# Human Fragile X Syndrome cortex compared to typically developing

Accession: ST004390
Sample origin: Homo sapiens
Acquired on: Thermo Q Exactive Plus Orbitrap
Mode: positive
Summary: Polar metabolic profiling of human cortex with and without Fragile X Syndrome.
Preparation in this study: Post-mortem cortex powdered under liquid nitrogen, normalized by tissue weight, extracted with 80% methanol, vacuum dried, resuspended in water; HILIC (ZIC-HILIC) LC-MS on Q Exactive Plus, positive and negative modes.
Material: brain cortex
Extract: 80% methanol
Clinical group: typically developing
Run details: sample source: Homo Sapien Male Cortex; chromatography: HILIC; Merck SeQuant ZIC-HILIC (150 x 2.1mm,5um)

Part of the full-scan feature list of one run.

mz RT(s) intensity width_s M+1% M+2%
72.081 262 7.1e5 19 - -
220.118 263 3.8e7 43 10 1
134.027 263 2.6e7 20 4 4
88.022 263 9.9e6 23 4 5
202.107 263 1.8e6 43 - -
212.102 265 8.1e5 51 12 -
136.062 266 3.1e6 19 - -
139.123 267 2.5e6 12 - -
171.149 269 6.1e6 30 - -
158.096 269 6.0e6 6 11 1
157.079 269 3.1e6 6 - -
111.092 269 2.6e6 6 - -
215.154 269 2.6e6 6 14 -
155.154 269 2.5e6 6 12 -
144.982 269 1.8e6 7 6 46
185.111 269 1.4e6 6 9 -
104.107 269 1.3e6 6 - -
114.062 269 8.0e5 9 - -
74.097 270 4.2e6 13 - -
115.063 270 1.6e6 10 - -
86.097 270 1.0e6 7 - -
86.061 270 7.7e5 19 - -
121.084 272 1.1e6 9 - -
103.055 273 1.1e6 10 - -
114.062 275 9.8e5 23 - -
114.071 276 1.8e6 24 12 -
115.063 278 2.5e6 4 - -
144.066 278 6.6e5 45 - -
74.097 279 3.4e6 16 - -
139.123 279 2.0e6 12 - -
218.139 279 1.9e6 32 12 -
157.079 279 1.0e6 6 - -
114.066 280 2.5e8 22 0 -
120.081 280 3.4e7 10 - -
166.086 280 3.2e7 10 - -
115.070 280 1.2e7 22 - -
227.125 280 7.5e6 16 11 -
172.133 280 3.3e6 27 9 -
115.063 280 3.1e6 17 6 -
136.048 282 9.2e5 20 - -
86.060 282 8.8e5 12 - -
114.063 283 1.7e6 12 - -
158.096 283 1.6e6 19 - -
289.047 283 9.0e5 6 - -
114.080 283 6.5e5 6 - -
241.154 285 1.2e6 36 - -
215.154 289 1.7e6 22 17 -
142.097 289 1.1e6 10 7 -
131.049 289 1.0e6 10 12 -
149.060 289 9.6e5 19 11 -
91.055 289 9.5e5 24 11 -
120.081 290 7.4e7 13 9 -
166.086 290 6.6e7 13 10 -
103.055 290 6.1e6 17 9 -
144.982 290 4.4e6 6 - -
234.077 290 2.5e6 16 - -
159.028 290 2.2e6 4 - -
146.980 290 2.0e6 7 - -
118.065 290 1.9e6 16 8 9
250.051 290 9.7e5 20 7 -
72.081 290 7.9e5 22 - -
157.079 292 1.9e6 17 - -
255.145 292 1.5e6 23 13 -
113.035 295 1.9e6 19 - -
138.043 295 1.8e6 6 - -
123.055 295 1.6e6 27 - -
175.108 295 1.3e6 29 12 -
74.097 296 8.0e6 4 5 -
171.149 296 6.3e6 26 - -
111.092 296 3.7e6 17 7 -
104.107 296 3.6e6 6 - -
88.076 296 3.5e6 53 - -
155.154 296 2.9e6 9 10 -
139.123 296 2.6e6 57 - -
302.124 296 2.3e6 10 14 -
171.113 296 1.9e6 261 - -
125.071 296 1.3e6 19 7 -
86.061 296 1.2e6 22 - -
246.145 296 8.4e5 47 16 -
143.082 296 8.3e5 16 - -
100.112 296 6.9e5 239 - -
114.128 296 6.5e5 9 - -
159.100 296 6.4e5 6 - -
103.956 296 6.3e5 14 - -
158.081 298 1.1e6 37 - -
86.097 299 3.9e6 7 - -
113.108 299 3.4e6 52 - -
185.111 299 1.2e6 13 - -
119.035 299 9.6e5 7 - -
279.093 299 8.5e5 14 16 -
138.043 306 6.0e6 11 - -
137.030 308 9.7e5 19 - -
137.054 308 9.4e5 18 - -
137.064 308 8.7e5 9 - -
137.028 309 8.4e5 13 - -
182.104 311 2.2e6 26 10 -
110.035 311 1.6e6 14 - -
262.165 311 9.3e5 31 - -
137.046 312 4.9e8 18 6 -
175.002 312 4.0e6 30 - -
